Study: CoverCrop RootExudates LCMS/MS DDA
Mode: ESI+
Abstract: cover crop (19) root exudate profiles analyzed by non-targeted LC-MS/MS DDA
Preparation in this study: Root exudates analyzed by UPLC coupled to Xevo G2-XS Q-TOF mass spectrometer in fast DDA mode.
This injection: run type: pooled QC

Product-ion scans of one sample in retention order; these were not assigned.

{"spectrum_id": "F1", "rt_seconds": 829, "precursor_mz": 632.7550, "data": [[100.122, 599], [206.136, 578], [349.242, 533], [357.966, 622], [379.741, 733], [397.222, 578], [472.283, 533], [484.455, 533], [530.447, 599], [558.431, 999], [574.481, 711], [579.520, 733], [614.409, 533], [632.747, 688]]}

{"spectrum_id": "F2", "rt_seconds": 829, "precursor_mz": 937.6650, "data": [[117.097, 666], [118.099, 999], [165.095, 444], [173.116, 444], [186.131, 388], [272.173, 629], [302.703, 518], [339.723, 407], [340.230, 611], [581.444, 425], [603.384, 462], [706.584, 500], [737.518, 407], [813.857, 481]]}

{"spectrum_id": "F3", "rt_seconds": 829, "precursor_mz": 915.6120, "data": [[415.201, 23], [469.338, 42], [478.327, 23], [502.419, 30], [589.144, 23], [605.409, 30], [634.503, 26], [715.505, 27], [776.586, 21], [830.614, 23], [898.619, 34], [902.536, 27], [915.608, 999]]}

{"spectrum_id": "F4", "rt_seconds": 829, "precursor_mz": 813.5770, "data": [[95.084, 393], [189.174, 410], [244.172, 475], [268.156, 344], [474.342, 360], [513.443, 835], [518.855, 426], [563.370, 344], [613.421, 360], [621.414, 377], [661.876, 491], [734.488, 410], [736.568, 540], [796.656, 999]]}

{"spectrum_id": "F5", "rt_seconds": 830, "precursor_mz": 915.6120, "data": [[143.108, 22], [309.244, 18], [494.418, 21], [532.422, 30], [601.525, 28], [782.793, 28], [799.650, 21], [826.583, 18], [831.553, 18], [852.097, 23], [870.666, 22], [898.855, 20], [912.890, 22], [915.607, 999]]}

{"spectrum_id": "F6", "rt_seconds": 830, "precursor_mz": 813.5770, "data": [[157.104, 151], [157.122, 128], [175.129, 128], [187.122, 192], [215.144, 151], [302.216, 999], [439.106, 122], [598.345, 169], [688.479, 326], [712.581, 163], [729.644, 268], [755.582, 128], [779.563, 169], [813.573, 829]]}

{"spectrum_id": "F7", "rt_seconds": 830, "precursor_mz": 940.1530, "data": [[111.053, 28], [173.122, 38], [255.187, 27], [371.164, 24], [480.849, 21], [530.354, 21], [579.364, 33], [597.478, 19], [616.359, 26], [786.535, 57], [787.520, 20], [898.967, 24], [933.515, 19], [940.145, 999]]}

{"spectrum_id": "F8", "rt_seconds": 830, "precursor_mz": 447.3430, "data": [[69.069, 113], [97.101, 191], [99.122, 161], [135.124, 255], [149.016, 302], [149.023, 999], [149.034, 239], [149.047, 183], [149.069, 135], [179.101, 148], [179.190, 200], [207.038, 148], [326.990, 157], [407.342, 127]]}

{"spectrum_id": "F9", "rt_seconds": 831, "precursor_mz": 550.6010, "data": [[123.113, 600], [139.121, 888], [141.071, 489], [215.059, 422], [248.266, 577], [259.146, 555], [327.212, 555], [341.103, 422], [389.234, 577], [433.423, 422], [439.202, 644], [468.287, 688], [520.341, 511], [548.728, 999]]}

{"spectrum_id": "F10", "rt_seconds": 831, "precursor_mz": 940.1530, "data": [[552.516, 999], [649.743, 742], [656.573, 685], [669.494, 599], [681.051, 685], [762.720, 685], [778.541, 571]]}

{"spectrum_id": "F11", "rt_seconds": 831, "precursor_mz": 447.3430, "data": [[85.106, 48], [127.058, 73], [149.025, 999], [150.038, 89], [157.053, 61], [205.106, 44], [207.037, 67], [262.164, 47], [327.981, 62], [342.016, 69], [343.022, 83], [397.381, 128], [406.411, 44], [407.328, 115]]}

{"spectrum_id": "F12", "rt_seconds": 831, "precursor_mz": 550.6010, "data": [[81.069, 240], [111.115, 240], [121.103, 455], [137.106, 481], [173.139, 999], [238.190, 304], [257.230, 304], [265.205, 240], [269.336, 405], [354.326, 329], [396.227, 253], [439.206, 417], [468.383, 253], [515.493, 379]]}

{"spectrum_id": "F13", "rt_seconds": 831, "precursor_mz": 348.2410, "data": [[133.106, 486], [158.971, 513], [161.093, 648], [163.144, 999], [171.114, 486], [196.121, 540], [207.104, 540], [249.142, 756], [263.161, 486], [266.235, 594], [318.220, 513], [319.226, 486]]}

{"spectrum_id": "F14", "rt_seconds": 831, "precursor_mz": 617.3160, "data": [[110.097, 108], [159.132, 108], [206.202, 124], [255.213, 108], [266.218, 114], [312.294, 108], [385.752, 119], [460.299, 162], [463.457, 124], [480.839, 108], [529.477, 141], [543.466, 108], [582.149, 119], [617.322, 999]]}

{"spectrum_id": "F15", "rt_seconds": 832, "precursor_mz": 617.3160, "data": [[97.067, 856], [107.084, 543], [123.120, 571], [191.085, 942], [210.113, 571], [225.182, 571], [293.051, 657], [295.013, 685], [305.212, 571], [363.262, 628], [377.212, 799], [416.123, 970], [558.394, 685], [571.334, 999]]}

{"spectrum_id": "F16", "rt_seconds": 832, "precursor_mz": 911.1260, "data": [[115.075, 42], [240.240, 42], [371.185, 48], [424.368, 48], [425.219, 119], [491.417, 40], [501.324, 42], [541.425, 52], [727.471, 63], [893.628, 40], [908.475, 52], [911.117, 999]]}

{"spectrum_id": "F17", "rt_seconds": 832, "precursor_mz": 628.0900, "data": [[118.104, 999], [133.088, 964], [197.114, 344], [230.141, 344], [259.167, 482], [285.272, 482], [331.201, 344], [346.290, 430], [410.257, 362], [415.246, 723], [415.261, 964], [416.252, 964], [461.313, 344], [486.433, 654]]}

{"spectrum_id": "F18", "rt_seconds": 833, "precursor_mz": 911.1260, "data": [[175.138, 56], [359.356, 72], [493.313, 77], [513.728, 64], [551.232, 64], [586.363, 51], [714.412, 56], [725.825, 83], [728.133, 53], [911.121, 999]]}

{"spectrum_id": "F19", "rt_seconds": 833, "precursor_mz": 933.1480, "data": [[115.072, 159], [131.069, 191], [307.725, 175], [326.272, 167], [487.325, 159], [550.280, 199], [588.410, 183], [661.529, 191], [682.190, 222], [851.013, 421], [871.737, 222], [915.715, 207], [925.160, 167], [933.153, 999]]}

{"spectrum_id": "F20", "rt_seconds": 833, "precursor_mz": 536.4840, "data": [[166.160, 90], [180.186, 84], [252.270, 235], [264.267, 378], [264.278, 192], [265.266, 115], [281.049, 115], [282.287, 422], [297.278, 75], [412.117, 78], [418.405, 999], [419.404, 157], [421.015, 81], [518.509, 145]]}

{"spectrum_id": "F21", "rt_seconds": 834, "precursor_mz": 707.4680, "data": [[142.971, 50], [238.155, 42], [245.085, 42], [279.095, 42], [391.369, 63], [510.943, 52], [543.416, 45], [552.335, 45], [607.405, 47], [664.457, 77], [667.453, 96], [689.452, 50], [694.005, 45], [707.472, 999]]}

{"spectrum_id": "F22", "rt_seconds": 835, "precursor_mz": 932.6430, "data": [[307.725, 68], [495.231, 55], [612.298, 48], [767.396, 66], [790.631, 53], [851.011, 50], [851.965, 58], [879.713, 48], [914.685, 53], [918.797, 45], [932.633, 999]]}

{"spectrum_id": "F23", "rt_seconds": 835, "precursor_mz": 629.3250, "data": [[133.089, 581], [173.151, 659], [173.164, 638], [181.167, 595], [196.143, 595], [326.289, 446], [357.987, 659], [416.274, 446], [417.242, 531], [476.368, 999], [565.558, 489], [584.437, 553], [617.618, 595], [624.828, 956]]}

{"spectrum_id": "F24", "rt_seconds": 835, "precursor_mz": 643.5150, "data": [[175.132, 40], [178.129, 67], [265.192, 66], [335.117, 42], [360.298, 66], [363.194, 50], [426.147, 48], [450.245, 44], [459.290, 50], [500.320, 46], [604.156, 50], [607.494, 52], [631.059, 72], [643.516, 999]]}

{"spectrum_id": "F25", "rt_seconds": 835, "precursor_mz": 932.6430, "data": [[100.107, 97], [269.698, 106], [270.192, 101], [287.192, 116], [337.196, 92], [391.322, 87], [439.195, 111], [481.891, 256], [633.522, 140], [816.063, 87], [856.561, 101], [879.752, 116], [888.671, 87], [932.639, 999]]}

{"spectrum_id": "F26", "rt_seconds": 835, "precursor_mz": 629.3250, "data": [[155.067, 333], [189.090, 333], [274.160, 400], [286.127, 300], [364.058, 350], [427.298, 500], [441.361, 716], [488.726, 549], [500.237, 400], [517.339, 333], [535.440, 599], [549.497, 316], [588.231, 999], [616.278, 316]]}

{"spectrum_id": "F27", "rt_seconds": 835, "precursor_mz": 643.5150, "data": [[89.063, 92], [133.087, 159], [147.069, 70], [157.098, 67], [177.108, 54], [177.117, 59], [249.144, 70], [291.288, 70], [415.881, 108], [466.304, 65], [476.241, 76], [521.378, 70], [605.481, 59], [643.510, 999]]}

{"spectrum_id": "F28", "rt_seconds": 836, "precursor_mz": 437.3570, "data": [[89.064, 607], [91.055, 336], [93.073, 427], [123.113, 276], [123.118, 999], [150.134, 323], [191.186, 517], [193.197, 323], [230.169, 336], [296.117, 336], [356.294, 788], [357.147, 556], [387.408, 284], [437.360, 879]]}

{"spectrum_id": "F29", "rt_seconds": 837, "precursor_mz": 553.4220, "data": [[81.069, 322], [84.049, 339], [209.199, 999], [270.248, 508], [298.186, 423], [327.222, 508], [331.342, 356], [345.206, 525], [359.272, 457], [377.364, 592], [512.414, 322], [513.285, 576], [523.181, 339], [536.068, 356]]}

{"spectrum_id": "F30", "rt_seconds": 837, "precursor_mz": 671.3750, "data": [[117.101, 29], [157.102, 45], [219.219, 43], [221.093, 52], [242.081, 32], [283.238, 39], [283.274, 55], [314.139, 29], [336.336, 43], [459.269, 29], [483.229, 29], [575.512, 32], [586.937, 58], [671.385, 999]]}

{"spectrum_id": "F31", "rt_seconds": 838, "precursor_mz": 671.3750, "data": [[153.122, 32], [172.112, 35], [239.148, 72], [277.077, 43], [292.208, 75], [297.273, 31], [319.302, 32], [326.317, 38], [336.316, 49], [459.292, 100], [524.694, 66], [591.467, 32], [610.551, 32], [671.384, 999]]}

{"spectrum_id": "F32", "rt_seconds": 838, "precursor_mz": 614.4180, "data": [[131.048, 380], [133.083, 999], [133.090, 965], [134.092, 633], [151.114, 459], [222.141, 333], [223.166, 887], [327.270, 602], [347.156, 333], [372.238, 317], [382.739, 982], [445.459, 570], [453.354, 380], [537.212, 333]]}

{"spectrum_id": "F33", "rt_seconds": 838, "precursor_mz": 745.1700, "data": [[195.005, 67], [220.139, 69], [320.751, 55], [363.301, 83], [376.290, 72], [389.259, 58], [425.090, 55], [502.197, 55], [557.460, 61], [569.343, 61], [649.421, 58], [700.571, 64], [724.987, 64], [745.175, 999]]}

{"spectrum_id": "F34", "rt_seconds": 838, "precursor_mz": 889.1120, "data": [[241.001, 44], [242.279, 28], [368.243, 39], [373.352, 29], [533.377, 44], [567.514, 24], [785.573, 64], [808.948, 24], [827.276, 32], [844.361, 31], [889.112, 999]]}

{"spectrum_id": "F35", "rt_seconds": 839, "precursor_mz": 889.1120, "data": [[207.032, 35], [383.205, 27], [415.253, 28], [653.759, 27], [658.887, 24], [668.956, 28], [733.534, 34], [843.681, 24], [844.628, 24], [865.577, 24], [889.122, 999]]}

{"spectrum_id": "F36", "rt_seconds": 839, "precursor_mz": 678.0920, "data": [[83.088, 314], [214.147, 247], [233.174, 269], [255.127, 247], [280.204, 236], [467.231, 887], [512.327, 370], [527.398, 225], [579.490, 999], [623.352, 325], [625.625, 202], [658.916, 550], [673.618, 382]]}

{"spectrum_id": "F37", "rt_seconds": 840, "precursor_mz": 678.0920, "data": [[174.145, 999], [265.164, 452], [318.265, 500], [330.166, 571], [366.302, 476], [373.253, 642], [389.244, 523], [400.388, 547], [474.256, 571], [569.392, 618], [634.421, 571], [641.007, 832], [642.598, 714], [647.374, 571]]}

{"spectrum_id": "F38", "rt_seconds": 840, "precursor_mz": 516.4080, "data": [[135.055, 848], [247.165, 452], [259.149, 358], [269.037, 358], [279.139, 547], [330.733, 848], [361.920, 603], [374.303, 509], [400.137, 490], [472.255, 999], [476.236, 811], [500.364, 415], [505.423, 547], [516.401, 490]]}

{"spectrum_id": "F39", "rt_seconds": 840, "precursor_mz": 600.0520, "data": [[194.005, 66], [207.059, 92], [233.176, 74], [296.294, 92], [311.247, 70], [358.359, 140], [415.242, 70], [415.268, 129], [486.263, 77], [491.419, 92], [547.475, 70], [586.207, 217], [589.079, 103], [600.057, 999]]}

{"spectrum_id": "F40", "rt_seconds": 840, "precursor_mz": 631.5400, "data": [[132.099, 481], [249.149, 555], [251.193, 370], [305.194, 425], [347.231, 592], [429.231, 500], [454.947, 407], [473.441, 999], [495.357, 351], [496.851, 740], [541.291, 444], [543.141, 351], [591.408, 388], [605.586, 425]]}

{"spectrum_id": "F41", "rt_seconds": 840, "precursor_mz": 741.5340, "data": [[186.130, 999], [247.174, 329], [281.057, 291], [291.219, 265], [355.063, 354], [389.269, 379], [437.296, 265], [456.323, 341], [463.261, 404], [476.080, 303], [556.390, 265], [576.323, 291], [584.476, 417], [642.553, 354]]}

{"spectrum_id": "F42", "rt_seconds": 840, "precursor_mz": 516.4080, "data": [[95.089, 999], [97.105, 425], [133.106, 553], [159.114, 425], [249.182, 382], [250.136, 425], [317.306, 510], [327.290, 553], [335.131, 510], [381.287, 489], [428.290, 553], [442.235, 425], [457.332, 595], [499.469, 404]]}

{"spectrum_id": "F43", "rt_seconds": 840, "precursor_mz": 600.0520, "data": [[133.082, 346], [134.093, 557], [175.132, 346], [205.198, 999], [268.169, 634], [308.108, 365], [338.115, 672], [361.093, 480], [374.230, 423], [415.277, 461], [416.247, 423], [458.481, 346], [483.315, 672], [535.492, 961]]}

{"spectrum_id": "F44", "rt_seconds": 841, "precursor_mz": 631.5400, "data": [[95.086, 872], [275.179, 468], [346.221, 999], [389.252, 553], [409.251, 574], [446.313, 850], [470.073, 468], [493.931, 638], [533.576, 531], [552.334, 616], [563.378, 468], [571.181, 702], [583.399, 553], [591.440, 510]]}

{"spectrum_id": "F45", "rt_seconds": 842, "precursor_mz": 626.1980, "data": [[223.067, 151], [281.053, 248], [281.068, 146], [298.087, 133], [341.017, 201], [355.072, 999], [356.067, 192], [356.079, 202], [371.096, 175], [371.117, 164], [372.103, 112], [429.088, 149], [445.127, 183], [514.302, 133]]}

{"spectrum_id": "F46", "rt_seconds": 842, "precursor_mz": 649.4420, "data": [[147.066, 618], [173.121, 809], [233.175, 500], [249.146, 618], [255.232, 571], [295.103, 999], [368.335, 476], [393.651, 476], [415.215, 523], [445.263, 618], [501.323, 523], [538.306, 618], [564.365, 500], [605.534, 832]]}

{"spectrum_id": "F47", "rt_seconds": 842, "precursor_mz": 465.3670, "data": [[116.070, 357], [139.144, 375], [183.113, 411], [198.132, 411], [211.206, 357], [269.203, 321], [290.885, 357], [373.276, 428], [409.198, 393], [425.323, 357], [425.367, 999], [425.382, 767], [425.398, 856]]}

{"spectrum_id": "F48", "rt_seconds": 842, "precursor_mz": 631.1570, "data": [[113.078, 520], [157.094, 541], [160.111, 375], [166.087, 999], [233.182, 791], [269.141, 416], [292.182, 728], [347.148, 583], [400.992, 375], [406.267, 583], [409.274, 625], [478.111, 416], [583.372, 520], [590.497, 479]]}

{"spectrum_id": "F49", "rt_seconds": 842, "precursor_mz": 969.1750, "data": [[72.088, 43], [174.140, 67], [175.154, 67], [299.735, 50], [469.660, 55], [473.058, 43], [479.257, 48], [487.294, 45], [724.507, 48], [799.641, 43], [925.814, 67], [933.723, 57], [961.962, 48], [969.176, 999]]}

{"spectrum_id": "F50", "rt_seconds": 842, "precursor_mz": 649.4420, "data": [[101.102, 138], [173.125, 74], [175.144, 172], [225.157, 72], [255.245, 91], [307.135, 150], [315.150, 76], [355.422, 72], [445.288, 83], [517.438, 83], [532.475, 74], [600.073, 79], [626.883, 98], [649.447, 999]]}

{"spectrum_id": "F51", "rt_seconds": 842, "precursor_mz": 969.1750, "data": [[240.183, 24], [511.014, 29], [514.992, 28], [515.229, 32], [556.510, 26], [557.349, 25], [586.842, 35], [648.947, 52], [653.347, 25], [766.178, 30], [833.906, 28], [864.287, 122], [948.053, 34], [969.169, 999]]}

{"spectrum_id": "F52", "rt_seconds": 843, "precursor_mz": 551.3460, "data": [[95.086, 660], [97.071, 446], [117.096, 357], [212.083, 375], [241.039, 339], [313.186, 464], [338.350, 999], [344.950, 339], [457.440, 624], [468.930, 375], [505.338, 589], [517.504, 464], [521.220, 357], [543.023, 357]]}

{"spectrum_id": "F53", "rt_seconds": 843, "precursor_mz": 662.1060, "data": [[115.079, 150], [195.121, 157], [281.251, 196], [318.795, 235], [451.312, 248], [493.311, 418], [495.443, 215], [519.329, 215], [581.445, 157], [607.379, 154], [607.393, 317], [617.469, 163], [633.415, 196], [635.438, 999]]}

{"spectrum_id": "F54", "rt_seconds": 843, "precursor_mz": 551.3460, "data": [[139.081, 793], [141.162, 588], [163.112, 558], [205.121, 970], [220.986, 558], [239.241, 588], [278.249, 617], [365.197, 734], [439.208, 999], [466.705, 646], [467.345, 734], [507.263, 617], [515.456, 793], [536.990, 676]]}

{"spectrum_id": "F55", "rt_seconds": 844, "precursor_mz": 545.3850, "data": [[123.116, 709], [203.092, 773], [262.181, 999], [279.091, 645], [375.339, 645], [379.058, 645], [385.112, 773], [426.766, 967], [427.763, 967], [455.295, 645], [461.319, 903], [463.195, 645], [504.397, 806], [515.194, 709]]}

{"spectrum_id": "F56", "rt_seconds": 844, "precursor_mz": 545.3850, "data": [[162.094, 925], [178.051, 814], [215.081, 814], [275.145, 703], [361.255, 814], [457.341, 703], [463.377, 851], [500.383, 999], [504.433, 740], [505.359, 740]]}

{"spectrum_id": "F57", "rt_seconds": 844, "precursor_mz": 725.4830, "data": [[122.010, 184], [153.122, 210], [315.096, 202], [364.244, 289], [527.827, 175], [577.553, 263], [593.400, 315], [617.583, 622], [653.508, 184], [677.948, 193], [685.401, 210], [685.432, 999], [707.389, 202], [725.492, 823]]}

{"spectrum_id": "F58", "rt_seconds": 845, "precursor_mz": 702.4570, "data": [[89.055, 618], [133.086, 458], [294.224, 515], [319.201, 494], [322.322, 433], [408.770, 824], [414.879, 453], [489.598, 494], [503.305, 412], [503.320, 999], [621.931, 824], [645.445, 433], [663.022, 618], [684.603, 515]]}

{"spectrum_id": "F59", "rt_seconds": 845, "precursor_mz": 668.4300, "data": [[203.139, 500], [259.206, 333], [275.282, 393], [285.188, 318], [341.014, 378], [402.134, 636], [459.001, 363], [468.475, 318], [490.925, 560], [492.352, 318], [537.337, 363], [621.470, 318], [633.506, 999], [665.400, 378]]}

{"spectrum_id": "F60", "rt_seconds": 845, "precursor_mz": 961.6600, "data": [[213.170, 132], [269.700, 137], [361.159, 114], [366.670, 82], [404.279, 91], [591.441, 91], [600.435, 91], [600.508, 96], [643.458, 278], [656.097, 96], [831.698, 91], [961.668, 999]]}

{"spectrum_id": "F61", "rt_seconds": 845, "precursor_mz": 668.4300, "data": [[111.121, 827], [141.168, 895], [247.018, 723], [282.182, 620], [301.213, 689], [355.076, 999], [365.243, 827], [427.258, 689], [524.260, 757], [525.370, 620], [563.514, 689], [620.374, 723], [648.448, 757], [665.739, 827]]}

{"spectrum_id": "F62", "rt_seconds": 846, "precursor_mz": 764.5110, "data": [[124.087, 510], [232.212, 446], [243.155, 637], [309.174, 553], [341.275, 999], [535.350, 489], [546.236, 467], [564.325, 595], [571.697, 446], [577.425, 467], [587.191, 489], [654.090, 701], [667.539, 467], [737.521, 637]]}

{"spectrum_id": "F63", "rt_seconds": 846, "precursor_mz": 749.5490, "data": [[99.080, 25], [186.121, 28], [289.169, 34], [341.193, 22], [363.266, 26], [402.753, 38], [407.356, 23], [417.086, 26], [431.779, 69], [436.346, 36], [507.357, 67], [627.385, 24], [670.235, 42], [749.558, 999]]}

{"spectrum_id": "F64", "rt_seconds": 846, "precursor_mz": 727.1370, "data": [[89.063, 125], [233.163, 293], [235.166, 150], [454.419, 125], [489.053, 125], [515.514, 131], [523.391, 131], [529.367, 150], [647.434, 131], [656.449, 144], [665.520, 262], [687.434, 162], [690.771, 218], [727.143, 999]]}

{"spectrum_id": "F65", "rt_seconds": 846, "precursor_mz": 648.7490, "data": [[203.150, 539], [220.050, 368], [229.151, 434], [411.170, 342], [437.250, 434], [447.307, 512], [477.497, 512], [499.421, 500], [564.397, 473], [587.444, 539], [610.059, 999], [619.440, 486], [631.602, 644], [646.606, 342]]}

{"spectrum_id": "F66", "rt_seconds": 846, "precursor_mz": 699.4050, "data": [[85.105, 396], [248.168, 458], [283.288, 416], [325.263, 458], [365.344, 416], [432.690, 687], [458.305, 458], [480.390, 416], [553.115, 999], [557.129, 416], [587.909, 562], [627.352, 416], [667.460, 500], [681.585, 749]]}

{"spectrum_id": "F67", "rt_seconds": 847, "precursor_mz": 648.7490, "data": [[111.123, 999], [113.051, 894], [175.134, 631], [229.052, 657], [283.259, 526], [288.186, 500], [309.196, 842], [411.780, 526], [416.476, 579], [499.782, 526], [529.492, 579], [561.359, 552], [603.316, 763], [647.160, 552]]}

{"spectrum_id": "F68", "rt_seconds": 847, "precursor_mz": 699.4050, "data": [[117.092, 777], [179.095, 582], [263.161, 666], [264.204, 610], [277.181, 666], [373.152, 805], [393.309, 638], [429.318, 582], [447.300, 916], [505.352, 999], [539.338, 916], [556.390, 666], [656.590, 943], [682.600, 610]]}

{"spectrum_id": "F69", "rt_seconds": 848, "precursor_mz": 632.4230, "data": [[193.086, 666], [201.108, 605], [233.181, 545], [321.200, 757], [322.184, 605], [331.266, 545], [385.214, 999], [447.294, 575], [474.793, 636], [577.309, 999], [587.468, 696], [594.478, 666], [621.320, 636], [632.427, 575]]}

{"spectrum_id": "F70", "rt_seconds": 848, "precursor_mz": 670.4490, "data": [[99.084, 115], [115.073, 94], [280.108, 99], [355.072, 344], [408.760, 177], [415.033, 99], [465.285, 141], [490.325, 115], [569.436, 94], [572.433, 188], [589.437, 94], [610.724, 120], [633.500, 94], [670.448, 999]]}

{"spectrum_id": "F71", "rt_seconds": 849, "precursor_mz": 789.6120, "data": [[175.136, 63], [215.156, 77], [306.208, 32], [320.213, 29], [341.198, 42], [419.264, 29], [446.796, 31], [586.290, 82], [586.931, 34], [596.269, 43], [686.514, 29], [728.422, 51], [750.332, 32], [789.614, 999]]}

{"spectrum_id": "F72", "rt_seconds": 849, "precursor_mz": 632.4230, "data": [[117.097, 999], [198.123, 225], [242.203, 225], [244.160, 215], [266.175, 372], [281.251, 264], [297.133, 235], [349.182, 323], [476.300, 323], [480.351, 245], [505.326, 264], [519.320, 274], [522.333, 235], [573.506, 274]]}

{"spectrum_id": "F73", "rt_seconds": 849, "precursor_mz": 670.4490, "data": [[117.085, 577], [221.157, 644], [251.131, 444], [424.502, 533], [453.198, 421], [464.247, 999], [503.104, 399], [509.086, 444], [547.396, 399], [558.357, 466], [594.399, 488], [629.452, 644], [630.397, 421], [634.501, 533]]}

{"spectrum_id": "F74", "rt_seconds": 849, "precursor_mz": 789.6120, "data": [[115.075, 30], [175.133, 38], [250.186, 25], [276.186, 23], [374.301, 25], [422.790, 48], [480.689, 31], [500.878, 24], [537.119, 30], [581.538, 68], [595.509, 24], [650.586, 25], [772.575, 31], [789.621, 999]]}

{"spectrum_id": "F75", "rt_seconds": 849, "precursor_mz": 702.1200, "data": [[90.063, 529], [115.043, 764], [198.128, 529], [204.108, 617], [323.208, 529], [335.316, 558], [503.298, 764], [534.179, 529], [555.424, 617], [584.154, 529], [615.215, 529], [664.416, 999], [674.411, 588], [675.360, 764]]}

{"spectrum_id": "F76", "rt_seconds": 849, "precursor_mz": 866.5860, "data": [[167.028, 63], [299.254, 86], [517.400, 75], [636.420, 95], [722.795, 66], [731.582, 69], [747.149, 63], [748.407, 100], [763.545, 95], [785.660, 60], [799.490, 60], [864.183, 69], [866.575, 555], [866.594, 999]]}

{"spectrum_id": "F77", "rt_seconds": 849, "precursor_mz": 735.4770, "data": [[154.121, 247], [171.123, 269], [299.265, 269], [339.284, 213], [394.203, 876], [419.325, 213], [444.136, 213], [480.390, 236], [491.713, 528], [549.348, 224], [589.429, 539], [619.413, 999], [624.452, 359], [691.564, 269]]}

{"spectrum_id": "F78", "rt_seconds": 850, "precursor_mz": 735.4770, "data": [[133.084, 839], [192.088, 400], [219.166, 440], [281.250, 559], [326.985, 480], [341.286, 539], [342.213, 500], [345.216, 659], [537.004, 999], [569.456, 559], [592.391, 400], [622.411, 400], [699.576, 440], [717.579, 460]]}

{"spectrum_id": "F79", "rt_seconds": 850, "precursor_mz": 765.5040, "data": [[89.052, 98], [99.086, 149], [175.140, 117], [215.163, 252], [411.315, 467], [487.434, 117], [515.456, 112], [533.441, 308], [548.321, 145], [585.565, 131], [592.207, 121], [671.436, 107], [760.653, 112], [765.497, 999]]}

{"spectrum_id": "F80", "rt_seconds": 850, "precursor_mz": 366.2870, "data": [[126.036, 237], [161.057, 412], [165.117, 662], [209.116, 512], [220.210, 300], [254.190, 483], [255.196, 399], [265.140, 312], [274.212, 449], [276.112, 374], [285.114, 275], [325.227, 312], [326.343, 999], [326.962, 724]]}

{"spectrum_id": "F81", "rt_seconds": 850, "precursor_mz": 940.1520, "data": [[220.038, 60], [471.437, 193], [627.024, 63], [671.431, 63], [855.205, 145], [855.621, 79], [856.229, 60], [856.547, 63], [856.810, 70], [857.197, 161], [859.956, 63], [905.576, 63], [938.449, 82], [940.151, 999]]}

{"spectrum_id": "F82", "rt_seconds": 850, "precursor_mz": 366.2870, "data": [[105.074, 999], [128.105, 405], [141.063, 637], [191.964, 362], [197.056, 318], [238.934, 420], [249.136, 333], [254.186, 463], [281.132, 347], [284.302, 536], [309.180, 391], [324.278, 391], [324.984, 883], [325.991, 970]]}

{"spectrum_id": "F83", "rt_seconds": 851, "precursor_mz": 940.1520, "data": [[147.004, 50], [247.176, 53], [639.423, 31], [656.067, 31], [666.291, 95], [683.111, 31], [686.587, 31], [751.483, 37], [831.510, 61], [855.233, 209], [856.213, 218], [856.321, 39], [879.557, 55], [940.144, 999]]}

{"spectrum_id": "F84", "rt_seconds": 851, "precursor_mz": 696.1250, "data": [[117.094, 586], [123.117, 362], [173.097, 550], [183.114, 405], [233.178, 405], [245.165, 666], [329.274, 434], [420.251, 376], [561.365, 391], [628.405, 391], [636.418, 362], [643.411, 420], [678.619, 550], [696.121, 999]]}

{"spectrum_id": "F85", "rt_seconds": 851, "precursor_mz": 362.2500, "data": [[107.965, 454], [116.990, 500], [147.102, 590], [157.086, 500], [244.105, 749], [247.038, 500], [251.064, 431], [270.300, 454], [275.106, 613], [275.130, 454], [289.200, 431], [304.223, 567], [321.068, 999], [345.158, 500]]}

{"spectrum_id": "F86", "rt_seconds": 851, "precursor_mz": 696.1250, "data": [[96.089, 865], [158.160, 516], [165.174, 766], [220.141, 483], [349.236, 716], [349.319, 449], [367.723, 999], [373.356, 399], [397.415, 616], [409.769, 782], [425.264, 799], [467.323, 500], [554.864, 366], [668.444, 383]]}

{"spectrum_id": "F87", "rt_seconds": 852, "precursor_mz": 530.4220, "data": [[201.169, 999], [302.208, 305], [310.264, 277], [443.315, 277], [444.473, 291]]}

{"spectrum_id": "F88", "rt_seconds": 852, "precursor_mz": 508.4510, "data": [[110.098, 64], [138.090, 999], [139.080, 50], [139.093, 108], [156.101, 94], [157.104, 41], [238.178, 210], [238.191, 80], [308.295, 50], [326.319, 166], [366.330, 67], [449.383, 45], [449.422, 45], [467.237, 97]]}

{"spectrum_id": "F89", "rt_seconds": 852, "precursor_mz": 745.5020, "data": [[81.024, 38], [81.055, 38], [206.137, 63], [241.173, 50], [405.219, 40], [429.087, 44], [446.374, 42], [495.286, 50], [507.336, 65], [660.412, 48], [702.493, 59], [705.502, 52], [739.827, 42], [745.498, 999]]}

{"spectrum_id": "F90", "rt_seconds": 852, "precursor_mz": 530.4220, "data": [[74.097, 799], [135.078, 999], [198.996, 799], [207.088, 799], [248.060, 920], [277.002, 799], [295.169, 959], [391.156, 920], [431.351, 799], [512.423, 959]]}

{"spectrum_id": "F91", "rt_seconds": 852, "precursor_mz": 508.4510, "data": [[138.093, 999], [139.081, 136], [139.093, 74], [142.088, 44], [156.099, 148], [156.107, 172], [210.156, 112], [210.186, 54], [238.182, 445], [239.181, 90], [256.189, 37], [308.294, 74], [309.299, 72], [365.071, 44]]}
